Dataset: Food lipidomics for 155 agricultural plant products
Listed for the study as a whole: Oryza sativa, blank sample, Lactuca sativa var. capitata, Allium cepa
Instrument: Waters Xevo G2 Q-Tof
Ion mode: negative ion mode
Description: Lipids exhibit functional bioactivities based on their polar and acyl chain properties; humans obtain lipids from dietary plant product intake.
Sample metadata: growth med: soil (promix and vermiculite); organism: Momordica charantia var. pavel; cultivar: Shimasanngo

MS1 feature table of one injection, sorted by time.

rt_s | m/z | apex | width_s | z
338 | 670.441 | 2.4e2 | 11 | -
338 | 320.715 | 2.3e2 | 15 | -
338 | 101.933 | 2.3e2 | 15 | -
339 | 845.622 | 7.8e2 | 8 | -
339 | 873.625 | 6.0e2 | 7 | -
339 | 638.598 | 4.8e2 | 5 | -
339 | 1000.737 | 3.2e2 | 11 | -
340 | 844.640 | 6.9e2 | 11 | -
340 | 830.663 | 6.3e2 | 6 | 1
340 | 1056.735 | 4.4e2 | 6 | -
342 | 144.881 | 3.7e2 | 28 | -
344 | 976.748 | 7.2e2 | 9 | -
344 | 134.893 | 2.7e2 | 6 | -
346 | 299.203 | 4.8e2 | 14 | -
346 | 797.624 | 4.1e2 | 8 | -
346 | 136.050 | 2.2e2 | 6 | -
347 | 142.881 | 5.1e2 | 10 | -
347 | 955.730 | 5.1e2 | 9 | -
347 | 958.708 | 2.3e2 | 3 | -
348 | 573.488 | 5.9e2 | 6 | -
348 | 984.700 | 5.7e2 | 5 | -
348 | 693.447 | 5.2e2 | 11 | -
348 | 695.467 | 4.4e2 | 19 | 1
348 | 923.605 | 3.4e2 | 5 | -
349 | 812.618 | 6.0e2 | 6 | -
349 | 924.550 | 4.1e2 | 7 | -
349 | 892.612 | 4.0e2 | 7 | -
349 | 671.464 | 4.0e2 | 16 | -
349 | 954.735 | 2.4e2 | 5 | -
349 | 800.548 | 2.2e2 | 5 | -
349 | 1051.746 | 3.3e2 | 7 | -
349 | 159.976 | 3.2e2 | 5 | -
349 | 813.633 | 2.5e2 | 7 | -
350 | 869.621 | 6.2e2 | 5 | -
350 | 939.527 | 4.4e2 | 4 | -
350 | 320.720 | 4.3e2 | 10 | -
350 | 912.684 | 3.2e2 | 2 | -
351 | 882.634 | 4.4e2 | 4 | -
351 | 691.442 | 3.0e2 | 4 | -
351 | 571.474 | 2.3e2 | 4 | -
351 | 148.052 | 2.0e2 | 13 | -
352 | 899.671 | 3.3e2 | 3 | -
352 | 1001.729 | 3.1e2 | 5 | -
352 | 430.626 | 2.7e2 | 5 | -
353 | 698.631 | 4.7e2 | 2 | -
353 | 320.716 | 2.9e2 | 4 | -
353 | 952.732 | 5.6e2 | 3 | -
353 | 721.618 | 5.1e2 | 4 | -
353 | 752.637 | 2.0e2 | 4 | -
354 | 902.718 | 3.4e2 | 4 | -
354 | 887.662 | 2.7e2 | 5 | -
354 | 872.619 | 3.8e2 | 5 | -
354 | 767.660 | 3.4e2 | 5 | -
354 | 892.687 | 3.1e2 | 6 | -
354 | 802.545 | 2.9e2 | 4 | -
354 | 891.698 | 2.9e2 | 2 | -
354 | 851.626 | 2.8e2 | 6 | -
355 | 768.655 | 2.8e2 | 7 | -
356 | 888.674 | 7.6e2 | 6 | 1
356 | 915.694 | 6.6e2 | 4 | -
356 | 749.646 | 5.4e2 | 6 | -
356 | 852.693 | 2.9e2 | 6 | -
357 | 713.648 | 6.9e2 | 4 | -
357 | 752.654 | 6.4e2 | 3 | -
357 | 792.607 | 5.9e2 | 6 | -
357 | 886.661 | 4.1e2 | 5 | -
358 | 780.607 | 7.6e2 | 4 | 1
358 | 763.584 | 4.9e2 | 6 | -
358 | 779.657 | 4.8e2 | 6 | -
358 | 322.714 | 2.0e2 | 9 | -
359 | 799.638 | 2.5e2 | 5 | -
359 | 107.029 | 2.4e2 | 2 | -
360 | 693.454 | 5.2e2 | 14 | 1
360 | 1030.749 | 4.2e2 | 8 | -
360 | 123.055 | 2.4e2 | 15 | -
360 | 870.607 | 7.1e2 | 3 | -
360 | 749.573 | 2.8e2 | 2 | -
361 | 982.696 | 6.2e2 | 3 | -
361 | 1044.704 | 5.4e2 | 3 | -
361 | 691.431 | 5.4e2 | 5 | -
361 | 671.464 | 5.1e2 | 8 | -
361 | 1045.737 | 3.2e2 | 4 | -
361 | 845.651 | 3.1e2 | 3 | -
361 | 998.709 | 2.1e2 | 6 | -
362 | 730.624 | 5.5e2 | 2 | -
362 | 886.718 | 3.9e2 | 3 | -
362 | 841.587 | 2.1e2 | 15 | -
362 | 514.502 | 6.1e2 | 5 | 1
362 | 924.704 | 2.7e2 | 5 | -
363 | 847.633 | 4.6e2 | 7 | -
363 | 983.727 | 3.9e2 | 3 | -
363 | 924.600 | 3.9e2 | 5 | -
363 | 889.634 | 2.8e2 | 6 | -
363 | 909.699 | 2.5e2 | 6 | -
363 | 137.032 | 2.2e2 | 7 | -
363 | 134.036 | 2.2e2 | 4 | -
363 | 691.439 | 4.7e2 | 5 | -
363 | 978.761 | 3.4e2 | 4 | 1
363 | 670.465 | 2.2e2 | 6 | -
364 | 437.438 | 7.4e2 | 4 | -
